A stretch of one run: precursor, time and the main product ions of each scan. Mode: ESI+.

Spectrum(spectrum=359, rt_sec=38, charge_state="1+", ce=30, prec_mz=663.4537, mass_to_charge=[383.1406, 439.2034, 495.2661, 551.3286], i=[9.3, 43.8, 100.0, 14.1])

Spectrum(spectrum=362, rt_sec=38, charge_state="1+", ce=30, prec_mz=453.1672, mass_to_charge=[65.9596, 121.1106, 186.1591, 186.9975, 208.8243, 307.6864, 327.6648, 437.2248, 453.1642], i=[1.3, 1.6, 1.5, 1.5, 1.4, 1.6, 1.6, 1.4, 100.0])

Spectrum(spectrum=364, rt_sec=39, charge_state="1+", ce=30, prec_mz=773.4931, mass_to_charge=[398.2416], i=[100.0])

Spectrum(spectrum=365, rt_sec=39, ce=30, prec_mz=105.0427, mass_to_charge=[53.0391, 75.9711, 79.0548, 103.0544, 105.0452], i=[18.3, 19.8, 60.7, 40.3, 100.0])

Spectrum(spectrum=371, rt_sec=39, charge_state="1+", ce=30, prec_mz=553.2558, mass_to_charge=[123.0556, 419.1828, 553.2564], i=[0.6, 8.3, 100.0])

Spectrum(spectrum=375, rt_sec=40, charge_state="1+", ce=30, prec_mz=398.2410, mass_to_charge=[119.0858, 398.2416], i=[0.5, 100.0])

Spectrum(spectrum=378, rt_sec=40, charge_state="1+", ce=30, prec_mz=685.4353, mass_to_charge=[670.4117, 685.4359], i=[0.6, 100.0])

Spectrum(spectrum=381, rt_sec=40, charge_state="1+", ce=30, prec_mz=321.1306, mass_to_charge=[187.0575, 321.1310], i=[0.9, 100.0])

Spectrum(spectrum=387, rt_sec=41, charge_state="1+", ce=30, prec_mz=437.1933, mass_to_charge=[303.1203, 437.1938], i=[2.5, 100.0])

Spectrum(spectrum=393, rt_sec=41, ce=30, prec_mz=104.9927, mass_to_charge=[63.0319, 79.0548, 103.0546], i=[37.1, 100.0, 83.0])

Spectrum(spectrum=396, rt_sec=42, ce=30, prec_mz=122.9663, mass_to_charge=[78.0345, 80.0501, 96.0449, 106.0292], i=[15.4, 100.0, 19.8, 11.2])

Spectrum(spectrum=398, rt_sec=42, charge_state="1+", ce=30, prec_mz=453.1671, mass_to_charge=[89.0599, 90.0636, 130.0851, 133.0856, 185.2273, 198.7891, 300.0878, 435.3320, 453.1640], i=[2.9, 2.0, 1.6, 2.7, 1.6, 1.5, 2.8, 2.3, 100.0])

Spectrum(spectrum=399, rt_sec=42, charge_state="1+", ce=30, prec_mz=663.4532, mass_to_charge=[383.1405, 439.2032, 495.2658, 551.3284], i=[8.2, 42.7, 100.0, 13.2])

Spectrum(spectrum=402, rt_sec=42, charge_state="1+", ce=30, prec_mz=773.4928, mass_to_charge=[398.2415], i=[100.0])

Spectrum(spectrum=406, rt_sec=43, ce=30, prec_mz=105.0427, mass_to_charge=[79.0549, 85.8886, 103.0546, 105.0451], i=[37.2, 16.9, 37.5, 100.0])

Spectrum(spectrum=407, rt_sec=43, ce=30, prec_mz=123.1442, mass_to_charge=[78.0345, 80.0501, 96.0449, 106.0292], i=[16.1, 100.0, 20.4, 10.8])

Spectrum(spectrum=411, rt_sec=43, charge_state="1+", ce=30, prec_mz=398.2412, mass_to_charge=[398.2414], i=[100.0])

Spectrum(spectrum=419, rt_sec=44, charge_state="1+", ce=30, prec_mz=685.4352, mass_to_charge=[310.3110, 685.4360], i=[0.5, 100.0])

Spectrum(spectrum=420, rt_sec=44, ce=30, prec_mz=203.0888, mass_to_charge=[115.9544, 133.9650, 203.0892], i=[0.9, 0.5, 100.0])

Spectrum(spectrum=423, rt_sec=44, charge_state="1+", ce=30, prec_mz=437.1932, mass_to_charge=[303.1203, 437.1936], i=[2.4, 100.0])

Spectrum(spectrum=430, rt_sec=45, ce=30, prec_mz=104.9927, mass_to_charge=[59.0630, 59.9721, 79.0548, 95.0218, 95.0495, 103.0546], i=[52.9, 45.1, 77.2, 54.6, 83.4, 100.0])

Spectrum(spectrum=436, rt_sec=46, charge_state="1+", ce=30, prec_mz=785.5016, mass_to_charge=[123.0556, 439.2033, 495.2662, 551.3288, 607.3911], i=[92.3, 20.2, 100.0, 35.3, 5.6])

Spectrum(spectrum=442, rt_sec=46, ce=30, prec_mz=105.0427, mass_to_charge=[53.0831, 66.9889, 103.0548, 105.0452], i=[13.7, 12.9, 15.6, 100.0])

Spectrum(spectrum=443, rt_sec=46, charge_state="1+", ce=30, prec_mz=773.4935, mass_to_charge=[398.2415], i=[100.0])

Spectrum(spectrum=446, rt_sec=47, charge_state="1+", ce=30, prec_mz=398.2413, mass_to_charge=[398.2416], i=[100.0])

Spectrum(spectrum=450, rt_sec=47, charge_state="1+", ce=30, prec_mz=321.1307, mass_to_charge=[187.0577, 321.1311], i=[1.0, 100.0])

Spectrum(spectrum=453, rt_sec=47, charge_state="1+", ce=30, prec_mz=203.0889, mass_to_charge=[161.0789, 203.0892], i=[0.7, 100.0])

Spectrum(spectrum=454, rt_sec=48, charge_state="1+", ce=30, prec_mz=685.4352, mass_to_charge=[670.4104, 685.4362], i=[0.5, 100.0])

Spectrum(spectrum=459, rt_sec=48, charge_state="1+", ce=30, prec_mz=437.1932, mass_to_charge=[303.1202, 437.1936], i=[2.4, 100.0])

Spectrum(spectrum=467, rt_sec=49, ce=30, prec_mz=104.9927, mass_to_charge=[78.0344, 79.0547, 86.1178], i=[70.7, 100.0, 67.1])

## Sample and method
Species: Mus musculus
Instrument: Thermo Q Exactive HF-X Orbitrap
Sample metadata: genotype: hepatic Pptc7 knockout; extract: acetonitrile/methanol/water 4/4/2; method: HILIC positive mode; treatment: fasting 18 h; material: Liver
Dataset: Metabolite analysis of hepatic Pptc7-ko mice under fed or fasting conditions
